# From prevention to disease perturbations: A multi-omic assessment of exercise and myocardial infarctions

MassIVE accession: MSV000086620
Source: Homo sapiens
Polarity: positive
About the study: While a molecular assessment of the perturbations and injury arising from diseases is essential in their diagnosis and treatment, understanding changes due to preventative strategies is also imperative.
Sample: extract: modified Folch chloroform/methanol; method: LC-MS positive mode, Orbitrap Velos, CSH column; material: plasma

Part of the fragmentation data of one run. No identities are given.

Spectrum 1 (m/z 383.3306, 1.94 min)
365.197 [100]
366.273 [33]
323.846 [26]
163.139 [21]
325.081 [20]
322.960 [16]
229.200 [15]
338.945 [14]
308.950 [13]
285.000 [11]
298.124 [10]
159.116 [10]
298.829 [10]
157.176 [10]
347.089 [9]
267.221 [8]
175.218 [8]
300.974 [8]
171.185 [8]
247.265 [8]
197.139 [7]
97.114 [6]
321.107 [6]
339.866 [6]
107.007 [6]
225.231 [6]
219.050 [6]
243.106 [5]

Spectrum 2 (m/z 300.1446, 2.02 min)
283.134 [100]
242.238 [84]
212.143 [56]
168.125 [53]
200.208 [51]
265.163 [34]
254.195 [30]
272.199 [26]
274.921 [23]
239.834 [23]
214.907 [18]
255.201 [18]
259.135 [15]
229.287 [15]
186.128 [12]
236.016 [9]
241.003 [8]
218.024 [7]
144.892 [7]
243.269 [6]

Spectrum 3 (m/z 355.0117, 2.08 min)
308.959 [100]
336.937 [81]
294.961 [62]
292.907 [37]
247.078 [19]
310.937 [19]
238.990 [8]
310.015 [8]
267.130 [4]
264.973 [4]
281.123 [4]
245.071 [3]

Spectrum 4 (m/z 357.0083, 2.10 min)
310.991 [100]
296.986 [60]
338.975 [56]
295.038 [42]
338.265 [24]
312.969 [16]
309.984 [15]
247.139 [9]
312.134 [9]
266.961 [9]
265.261 [5]
298.005 [5]
296.022 [5]
283.340 [4]
240.980 [4]
294.026 [4]

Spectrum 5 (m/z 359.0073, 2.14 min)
341.111 [100]
312.980 [96]
299.084 [50]
296.967 [42]
340.012 [27]
311.970 [22]
213.103 [14]
295.981 [13]
247.177 [13]
239.027 [12]
298.033 [11]
342.274 [11]
314.968 [9]
313.974 [6]
229.238 [5]
243.026 [4]
339.013 [4]
323.041 [4]
301.175 [4]
252.132 [4]
268.914 [3]
242.116 [3]
156.945 [3]
300.237 [3]

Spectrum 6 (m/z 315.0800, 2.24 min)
315.076 [100]
297.205 [69]
287.124 [24]
187.164 [24]
298.185 [24]
296.245 [19]
255.152 [17]
182.088 [13]
279.094 [12]
269.186 [12]
300.130 [12]
212.220 [12]
219.031 [8]
241.188 [7]
273.009 [7]
265.075 [6]
285.925 [6]
257.174 [6]
283.114 [5]
270.128 [5]
247.198 [4]
215.233 [4]
213.255 [4]
178.175 [3]
224.946 [3]
240.123 [3]
246.124 [3]
133.149 [3]

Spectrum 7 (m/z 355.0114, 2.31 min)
337.230 [100]
309.019 [58]
323.082 [57]
336.166 [27]
294.941 [26]
296.900 [24]
311.151 [22]
293.060 [22]
228.104 [14]
103.110 [12]
267.182 [11]
281.270 [10]
279.153 [10]
338.268 [9]
318.368 [9]
227.029 [8]
263.251 [8]
310.115 [8]
245.268 [8]
313.173 [8]
255.135 [7]
257.124 [7]
239.014 [7]
298.231 [5]
247.133 [5]
273.206 [5]
265.052 [5]
254.281 [5]

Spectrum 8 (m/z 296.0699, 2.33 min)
279.088 [100]
278.128 [69]
136.016 [58]
236.023 [35]
198.067 [26]
190.159 [24]
232.156 [20]
230.168 [19]
188.032 [13]
150.151 [10]
194.073 [8]
254.156 [6]
251.009 [6]
189.126 [6]
214.187 [5]
253.109 [5]
260.105 [4]
218.093 [4]

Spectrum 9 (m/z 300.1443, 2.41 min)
256.129 [100]
198.008 [80]
283.161 [73]
241.160 [21]
282.229 [16]
215.085 [11]
268.249 [5]
84.973 [3]

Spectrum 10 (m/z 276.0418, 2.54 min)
276.041 [100]
257.104 [25]
230.116 [10]
128.953 [8]
258.108 [6]
261.098 [3]
243.084 [3]
123.067 [2]
232.095 [2]

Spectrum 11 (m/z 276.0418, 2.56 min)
258.098 [100]
218.215 [37]
230.079 [21]
261.137 [12]
257.161 [12]
259.237 [11]
171.200 [7]
243.055 [7]
215.048 [4]
248.214 [3]

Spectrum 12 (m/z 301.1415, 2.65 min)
301.143 [100]
245.078 [2]
269.136 [1]

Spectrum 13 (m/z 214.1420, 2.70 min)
197.186 [100]
151.121 [99]
196.149 [93]
182.165 [27]
171.195 [26]
158.054 [20]
185.229 [15]
195.092 [14]
181.131 [11]
172.182 [11]
199.175 [8]
59.934 [8]
169.033 [7]
135.124 [5]
153.059 [4]
165.200 [4]
155.171 [4]

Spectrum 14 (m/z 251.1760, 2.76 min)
130.064 [100]
86.097 [65]
117.027 [18]
175.089 [15]
59.015 [6]
233.099 [5]
128.940 [4]
193.148 [4]

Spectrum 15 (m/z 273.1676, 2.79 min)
245.112 [100]
186.081 [57]
110.033 [15]
255.101 [10]
185.140 [9]
201.122 [5]
101.122 [4]

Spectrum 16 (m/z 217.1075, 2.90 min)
173.174 [100]
199.104 [98]
200.133 [64]
155.121 [60]
129.114 [10]
111.114 [10]
157.144 [10]
175.980 [8]
158.104 [7]
189.139 [6]
171.141 [6]
185.199 [4]
175.168 [4]
109.012 [4]
135.142 [3]
156.035 [3]
127.018 [3]

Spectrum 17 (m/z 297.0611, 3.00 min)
279.200 [100]
280.213 [22]
164.035 [15]
278.273 [14]
251.276 [10]
261.263 [9]
225.175 [7]
183.217 [6]
209.196 [4]
163.165 [4]
269.161 [4]
238.908 [4]
265.251 [3]

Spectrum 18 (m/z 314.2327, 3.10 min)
255.119 [100]
85.004 [20]
153.105 [9]
296.213 [3]

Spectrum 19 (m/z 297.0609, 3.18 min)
279.232 [100]
164.088 [32]
280.258 [28]
225.208 [14]
278.201 [14]
261.142 [8]
262.209 [6]
243.142 [6]
163.111 [5]
207.140 [3]
237.171 [3]
239.079 [3]

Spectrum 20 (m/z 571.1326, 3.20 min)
297.025 [100]
553.241 [58]
319.103 [58]
513.266 [51]
511.071 [32]
495.359 [29]
534.978 [26]
294.308 [23]
552.217 [18]
512.269 [17]
554.428 [10]
481.053 [10]
486.084 [10]
472.894 [10]
298.043 [10]
527.043 [9]
539.434 [9]
451.274 [8]
533.174 [7]
562.380 [7]
508.175 [6]
489.022 [6]
457.399 [6]
455.109 [6]
433.413 [5]
276.308 [5]
542.975 [5]
347.932 [5]

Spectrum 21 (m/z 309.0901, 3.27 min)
291.152 [100]
292.230 [39]
277.207 [22]
176.137 [18]
290.310 [18]
171.076 [10]
117.092 [9]
129.086 [9]
273.238 [8]
218.143 [7]
193.174 [7]
251.129 [6]
177.116 [6]
267.192 [5]
170.204 [5]
276.206 [4]
274.063 [4]
227.178 [4]
152.953 [3]
249.122 [3]
219.051 [3]

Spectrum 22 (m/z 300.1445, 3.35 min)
282.202 [100]
283.203 [45]
272.215 [28]
268.170 [27]
199.189 [15]
264.189 [15]
241.055 [10]
258.804 [10]
177.078 [10]
229.055 [9]
240.012 [8]
243.057 [8]
224.012 [7]
196.188 [7]
254.183 [7]
113.036 [7]
168.085 [5]
238.912 [5]
203.191 [4]
237.112 [4]
183.098 [4]
173.157 [4]
131.176 [4]
197.201 [4]
117.117 [4]
142.992 [3]

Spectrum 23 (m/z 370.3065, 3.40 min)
334.246 [100]
353.243 [32]
161.170 [30]
352.209 [25]
288.276 [23]
233.226 [22]
312.156 [21]
370.307 [19]
284.973 [16]
203.236 [15]
313.076 [14]
247.281 [13]
257.318 [12]
259.240 [12]
309.847 [12]
306.860 [11]
314.356 [11]
258.166 [10]
273.159 [10]
189.174 [9]
215.221 [9]
216.245 [9]
327.192 [9]
218.255 [8]
135.073 [8]
335.241 [8]
190.134 [8]
294.180 [8]

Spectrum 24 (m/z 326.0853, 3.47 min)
308.239 [100]
307.268 [55]
309.191 [43]
253.242 [21]
291.081 [21]
290.095 [17]
266.101 [15]
281.213 [14]
241.058 [13]
211.250 [12]
267.299 [11]
194.145 [9]
293.194 [9]
208.206 [9]
309.944 [8]
298.227 [8]
268.108 [6]
179.171 [6]
176.172 [6]
251.305 [6]
226.228 [5]
284.285 [5]
225.244 [5]
207.160 [4]
164.904 [4]
296.117 [4]
127.034 [4]
170.194 [4]

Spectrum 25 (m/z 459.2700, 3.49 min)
441.261 [100]
399.118 [85]
442.348 [61]
301.189 [43]
361.035 [41]
400.995 [32]
374.085 [31]
414.792 [28]
423.039 [27]
339.397 [22]
376.854 [21]
321.197 [18]
418.889 [18]
328.931 [17]
400.070 [16]
403.290 [15]
233.011 [15]
431.185 [14]
374.991 [12]
378.387 [11]
413.207 [11]
416.460 [10]
383.085 [10]
381.175 [10]
369.163 [9]
398.177 [9]
427.160 [8]
285.101 [8]

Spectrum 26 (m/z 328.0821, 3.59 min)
310.226 [100]
255.108 [95]
309.332 [58]
256.121 [22]
311.114 [16]
273.057 [13]
292.253 [13]
283.165 [9]
253.279 [7]
133.086 [6]
252.033 [6]
95.106 [5]
129.038 [4]
268.080 [4]
282.203 [4]
249.154 [4]
177.224 [3]
251.049 [3]
269.260 [3]
293.266 [3]
224.952 [3]

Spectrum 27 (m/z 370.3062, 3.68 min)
334.254 [100]
352.126 [29]
259.248 [22]
243.258 [22]
161.137 [19]
285.085 [15]
353.127 [15]
149.106 [14]
342.185 [14]
312.199 [14]
233.127 [13]
332.213 [13]
288.268 [11]
175.220 [11]
247.279 [11]
257.256 [10]
273.311 [10]
299.233 [9]
311.181 [9]
260.285 [8]
219.175 [8]
215.125 [8]
307.061 [8]
201.069 [7]
362.433 [7]
288.969 [7]
229.158 [7]
328.341 [6]

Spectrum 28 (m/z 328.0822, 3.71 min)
328.080 [100]
255.321 [44]
309.236 [28]
310.296 [13]
273.181 [7]
256.290 [7]
311.265 [5]
253.300 [3]
283.211 [3]
251.073 [3]
292.223 [2]
252.034 [2]
271.138 [2]
291.313 [2]

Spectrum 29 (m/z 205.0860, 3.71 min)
205.089 [100]
164.920 [54]
178.960 [18]
158.979 [10]
115.875 [9]
117.063 [8]

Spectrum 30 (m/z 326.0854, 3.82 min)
308.209 [100]
309.249 [23]
307.264 [22]
291.188 [15]
241.130 [14]
290.161 [14]
283.098 [11]
253.149 [11]
294.255 [6]
210.979 [5]
223.116 [5]
266.330 [5]
156.122 [5]
295.262 [4]
271.268 [4]
270.055 [4]
228.067 [4]
196.064 [4]
235.237 [4]
268.122 [3]
284.684 [3]
310.872 [3]
278.139 [3]

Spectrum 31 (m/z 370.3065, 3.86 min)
334.272 [100]
243.287 [19]
287.343 [19]
352.349 [15]
312.383 [15]
135.167 [13]
258.283 [13]
332.248 [12]
203.236 [10]
233.220 [9]
244.263 [9]
194.197 [9]
274.299 [8]
285.049 [8]
215.259 [7]
175.156 [7]
109.118 [6]
353.379 [6]
335.359 [6]
313.036 [6]
219.260 [5]
311.155 [5]
147.174 [5]
234.127 [5]
307.104 [5]
178.177 [4]
259.289 [4]
328.349 [4]

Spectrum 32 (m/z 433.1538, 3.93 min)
377.096 [100]
321.027 [47]
335.160 [39]
279.094 [32]
415.312 [13]
215.104 [13]
223.104 [12]
244.991 [12]
271.189 [6]
397.256 [6]
414.369 [6]
323.015 [4]
159.166 [4]
396.348 [4]
388.277 [3]

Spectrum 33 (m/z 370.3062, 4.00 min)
334.302 [100]
352.234 [45]
243.239 [43]
257.302 [38]
244.201 [31]
233.256 [30]
219.231 [30]
161.205 [25]
217.230 [24]
310.225 [24]
285.084 [22]
135.166 [21]
260.243 [21]
147.127 [19]
312.329 [19]
259.296 [18]
353.228 [17]
229.147 [17]
189.182 [16]
332.225 [15]
220.112 [15]
306.888 [15]
190.202 [14]
288.346 [11]
329.028 [11]
206.080 [11]
136.128 [10]
216.092 [10]

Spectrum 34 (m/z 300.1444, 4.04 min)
283.190 [100]
282.279 [16]
281.139 [6]
254.101 [6]
242.171 [5]
243.130 [3]

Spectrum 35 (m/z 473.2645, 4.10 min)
455.151 [100]
415.011 [67]
456.254 [52]
436.962 [49]
357.172 [30]
353.258 [27]
409.344 [19]
412.876 [18]
415.858 [14]
307.023 [10]
391.281 [10]
438.888 [9]
375.157 [9]
417.208 [8]
327.267 [8]
426.693 [8]
363.299 [8]
430.278 [7]
337.294 [7]
305.133 [7]
270.960 [7]
430.912 [7]
254.302 [6]
354.921 [6]
373.423 [6]
393.155 [5]
428.861 [5]
317.170 [5]

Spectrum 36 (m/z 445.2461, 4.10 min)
445.244 [100]
341.016 [38]
164.920 [27]
300.147 [27]
147.065 [18]
343.130 [17]
284.867 [17]
191.115 [14]
262.935 [14]
215.151 [14]
282.840 [14]

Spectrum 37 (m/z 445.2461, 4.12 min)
429.063 [100]
427.066 [32]
384.974 [17]
387.140 [12]
428.068 [12]
333.106 [9]
409.026 [8]
436.764 [5]
359.999 [5]
319.009 [5]
347.174 [4]
360.943 [3]
343.143 [3]

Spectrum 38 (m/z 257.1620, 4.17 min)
239.213 [100]
159.106 [68]
197.175 [29]
172.225 [16]
229.229 [15]
171.040 [14]
201.242 [13]
199.077 [13]
211.100 [12]
185.188 [12]
239.983 [12]
203.155 [10]
170.213 [10]
215.064 [9]
131.174 [9]
221.206 [8]
238.155 [7]
182.194 [6]
119.091 [5]
216.120 [5]
175.114 [5]
169.175 [5]
196.030 [5]
195.014 [4]
225.193 [4]
161.143 [4]
88.041 [4]
177.042 [3]

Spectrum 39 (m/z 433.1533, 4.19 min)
377.048 [100]
320.985 [37]
335.141 [35]
279.077 [29]
415.266 [15]
244.972 [14]
215.083 [13]
222.985 [11]
397.258 [11]
396.315 [7]
414.259 [6]
271.217 [6]
388.369 [3]
159.029 [3]

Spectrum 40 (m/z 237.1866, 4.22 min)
86.150 [100]
87.142 [55]

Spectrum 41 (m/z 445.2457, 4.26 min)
445.243 [100]
341.018 [55]
300.145 [42]
164.927 [24]
128.954 [23]
204.940 [22]
412.722 [17]
386.191 [16]
280.895 [15]

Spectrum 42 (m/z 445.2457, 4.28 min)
429.082 [100]
427.062 [31]
385.115 [22]
428.181 [15]
363.036 [13]
399.143 [9]
271.122 [8]
333.232 [8]
364.333 [8]
409.034 [7]
341.178 [6]
387.049 [6]
387.878 [4]
347.085 [4]
241.108 [3]
381.219 [3]
400.662 [3]
359.992 [3]
326.984 [3]

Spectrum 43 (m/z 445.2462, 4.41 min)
445.243 [100]
341.020 [36]
128.954 [29]
300.147 [24]
359.028 [17]
334.949 [17]
156.949 [16]
343.830 [16]
205.076 [15]
339.683 [15]
131.999 [14]
238.165 [14]
94.902 [13]
97.104 [13]

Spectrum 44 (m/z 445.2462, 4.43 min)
429.221 [100]
427.297 [39]
386.955 [21]
385.052 [19]
362.915 [19]
333.181 [11]
389.112 [9]
342.287 [7]
401.151 [7]
329.285 [7]
340.966 [6]
382.076 [6]
355.221 [5]
401.978 [5]
343.143 [5]
221.056 [5]
403.244 [4]
359.042 [4]
417.680 [4]
307.081 [3]
305.178 [3]
415.088 [3]

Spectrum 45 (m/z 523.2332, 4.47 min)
447.329 [100]
465.138 [96]
504.606 [60]
463.069 [35]
505.332 [29]
441.106 [18]
487.153 [16]
478.941 [16]
226.158 [11]
371.195 [9]
425.027 [8]
319.173 [7]
349.808 [7]
211.081 [6]
438.295 [6]
495.972 [6]
348.922 [6]
280.277 [5]
435.131 [5]
395.435 [5]
485.008 [5]
481.164 [5]
363.993 [5]
463.989 [5]
494.973 [4]
383.126 [4]
434.314 [4]
307.276 [4]

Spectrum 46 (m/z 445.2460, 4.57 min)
429.161 [100]
385.163 [44]
427.312 [41]
386.662 [29]
428.317 [26]
363.014 [23]
360.232 [17]
400.220 [13]
389.079 [13]
371.077 [12]
403.831 [12]
382.170 [11]
426.383 [10]
333.148 [10]
382.991 [9]
286.982 [8]
436.779 [8]
399.155 [8]
409.326 [8]
400.962 [7]
443.211 [5]
221.040 [5]
263.758 [5]
315.007 [5]
341.022 [4]
343.100 [4]
380.262 [4]
357.315 [4]

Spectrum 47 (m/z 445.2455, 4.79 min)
429.112 [100]
427.316 [73]
333.161 [25]
428.474 [25]
389.230 [22]
385.072 [22]
363.171 [19]
357.281 [12]
387.030 [11]
401.022 [11]
315.149 [8]
347.229 [6]
221.131 [5]
373.203 [5]
360.289 [5]
255.168 [4]
403.352 [4]
399.329 [4]
327.048 [4]
362.423 [3]
211.197 [3]
325.241 [3]

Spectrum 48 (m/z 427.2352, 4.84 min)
315.160 [100]
409.152 [98]
185.082 [69]
269.165 [59]
410.292 [40]
297.232 [27]
203.008 [21]
427.241 [15]
344.666 [13]
367.386 [12]
129.096 [11]
391.003 [11]
381.263 [9]
369.316 [8]
334.122 [7]
368.652 [7]
383.353 [7]
343.249 [5]
366.763 [5]
342.005 [5]
386.207 [5]
269.880 [5]
279.260 [4]
338.805 [4]
364.163 [4]
329.088 [4]
345.304 [4]
111.139 [3]

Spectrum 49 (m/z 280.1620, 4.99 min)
262.200 [100]
263.200 [78]
244.205 [44]
245.209 [31]
206.132 [20]
261.246 [8]
204.937 [7]
164.211 [6]
149.049 [6]
223.253 [5]
178.144 [5]
150.029 [5]
165.143 [4]
184.203 [4]
183.117 [4]
163.093 [4]
151.115 [3]
170.162 [3]
179.143 [3]
152.174 [3]

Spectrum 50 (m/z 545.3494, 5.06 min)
96.081 [100]
97.084 [31]
164.921 [16]
211.002 [4]
128.953 [4]
394.091 [4]
227.083 [3]

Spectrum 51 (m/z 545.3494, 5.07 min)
527.316 [100]
249.799 [57]
449.188 [55]
450.231 [49]
528.514 [35]
485.077 [34]
318.237 [33]
463.209 [26]
526.424 [26]
489.157 [26]
501.100 [22]
393.074 [20]
509.214 [19]
460.035 [18]
487.253 [17]
536.174 [16]
387.266 [15]
164.986 [15]
529.946 [14]
486.286 [14]
359.372 [14]
518.180 [14]
482.274 [13]
468.701 [13]
460.786 [12]
425.450 [12]
368.992 [12]
427.526 [11]
